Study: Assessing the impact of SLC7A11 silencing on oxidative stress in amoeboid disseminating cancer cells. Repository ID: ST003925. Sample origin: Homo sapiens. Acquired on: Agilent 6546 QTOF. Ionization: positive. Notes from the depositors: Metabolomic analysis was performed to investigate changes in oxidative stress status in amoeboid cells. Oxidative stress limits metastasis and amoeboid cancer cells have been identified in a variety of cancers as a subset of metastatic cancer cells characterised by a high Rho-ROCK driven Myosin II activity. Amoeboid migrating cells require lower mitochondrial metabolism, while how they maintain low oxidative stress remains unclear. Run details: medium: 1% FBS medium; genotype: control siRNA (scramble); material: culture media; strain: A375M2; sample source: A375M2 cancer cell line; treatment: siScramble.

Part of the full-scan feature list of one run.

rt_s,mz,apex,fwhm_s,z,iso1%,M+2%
427,207.122,8.1e3,7,-,-,-
427,138.101,7.5e3,4,-,-,-
427,495.032,7.0e3,4,-,-,-
428,158.959,2.1e4,6,-,-,-
428,118.920,1.9e4,7,-,-,-
428,176.970,1.3e4,6,-,-,-
428,412.085,1.2e4,10,-,-,-
428,146.059,1.1e4,5,-,-,-
428,146.080,1.1e4,14,-,-,-
428,198.939,9.2e3,6,-,-,-
428,434.066,8.1e3,10,-,-,-
429,601.152,2.7e4,7,1,26,14
429,476.131,2.4e4,6,1,23,-
429,323.130,1.6e4,7,1,20,-
429,367.992,1.3e4,20,-,-,-
429,236.898,1.3e4,8,-,-,-
429,238.117,1.2e4,6,-,-,-
429,284.123,1.2e4,6,-,-,-
429,427.179,9.1e3,5,-,-,-
430,109.075,3.0e4,5,-,-,-
430,170.091,2.6e4,6,-,-,-
430,317.120,2.5e4,5,-,-,-
430,251.148,1.8e4,6,-,-,-
430,412.861,1.7e4,25,-,-,-
430,623.133,1.4e4,8,-,-,-
430,176.080,1.1e4,6,-,-,-
430,472.108,8.6e3,10,-,-,-
430,449.161,8.3e3,5,-,-,-
430,178.096,6.9e3,5,-,-,-
431,123.078,4.2e4,5,-,-,-
431,124.086,3.6e4,7,1,10,-
431,403.227,3.1e4,8,1,18,-
431,355.141,2.0e4,9,-,-,-
431,311.151,1.1e4,9,-,-,-
431,487.946,1.0e4,8,-,-,-
431,202.923,9.8e3,40,-,-,-
431,663.907,6.3e3,7,-,-,-
432,220.933,3.9e4,29,-,-,-
432,370.126,2.7e4,7,1,22,-
432,465.965,1.9e4,8,-,-,-
432,396.895,1.6e4,23,-,-,-
432,296.019,1.5e4,6,-,-,-
432,471.981,1.5e4,6,-,-,-
432,147.014,1.4e4,6,-,-,-
432,421.096,1.4e4,6,-,-,-
432,525.085,1.2e4,4,-,-,-
432,493.963,1.1e4,6,-,-,-
432,518.137,1.1e4,6,-,-,-
432,159.042,1.0e4,7,-,-,-
432,354.148,9.9e3,7,-,-,-
432,294.152,9.3e3,7,-,-,-
432,432.235,9.3e3,5,-,-,-
432,556.088,8.7e3,5,-,-,-
432,541.051,7.8e3,5,-,-,-
432,732.049,7.4e3,6,-,-,-
432,251.054,6.7e3,6,-,-,-
433,256.164,4.9e4,6,1,21,-
433,144.101,2.7e4,5,-,-,-
433,534.107,2.1e4,5,1,25,-
433,149.047,1.9e4,7,-,-,-
433,128.015,1.3e4,7,-,-,-
433,205.047,1.3e4,7,-,-,-
433,201.111,1.2e4,11,-,-,-
433,304.148,1.1e4,8,-,-,-
433,710.069,1.1e4,7,-,-,-
433,490.080,1.0e4,5,-,-,-
433,109.004,1.0e4,9,-,-,-
433,418.877,1.0e4,23,-,-,-
433,374.913,1.0e4,41,-,-,-
433,433.166,9.2e3,12,-,-,-
433,778.211,8.6e3,5,-,-,-
433,785.156,6.8e3,4,-,-,-
433,256.174,6.7e3,6,-,-,-
434,289.075,3.8e4,14,1,18,-
434,181.105,3.4e4,18,1,16,11
434,439.110,2.1e4,7,1,21,-
434,101.078,1.8e4,21,-,-,-
434,527.162,1.2e4,7,-,-,-
434,483.136,7.4e3,9,-,-,-
434,465.033,6.9e3,13,-,-,-
434,269.108,6.8e3,22,-,-,-
434,185.091,6.6e3,21,-,-,-
435,172.115,1.6e4,21,-,-,-
435,221.090,1.5e4,7,-,-,-
435,326.130,1.0e4,14,-,-,-
435,110.974,9.1e3,22,-,-,-
436,130.064,3.5e4,6,1,13,-
436,175.085,2.0e4,6,-,-,-
436,203.079,1.9e4,7,1,23,-
436,157.075,1.4e4,6,-,-,-
436,485.097,1.3e4,7,-,-,-
436,231.060,1.2e4,8,-,-,-
436,705.087,9.1e3,12,-,-,-
436,555.159,8.5e3,8,-,-,-
436,309.153,7.4e3,5,-,-,-
436,317.070,6.3e3,7,-,-,-
436,773.229,6.1e3,5,-,-,-
437,249.069,5.0e4,6,1,20,-
437,273.106,3.9e4,7,-,-,-
437,156.064,2.7e4,7,-,-,-
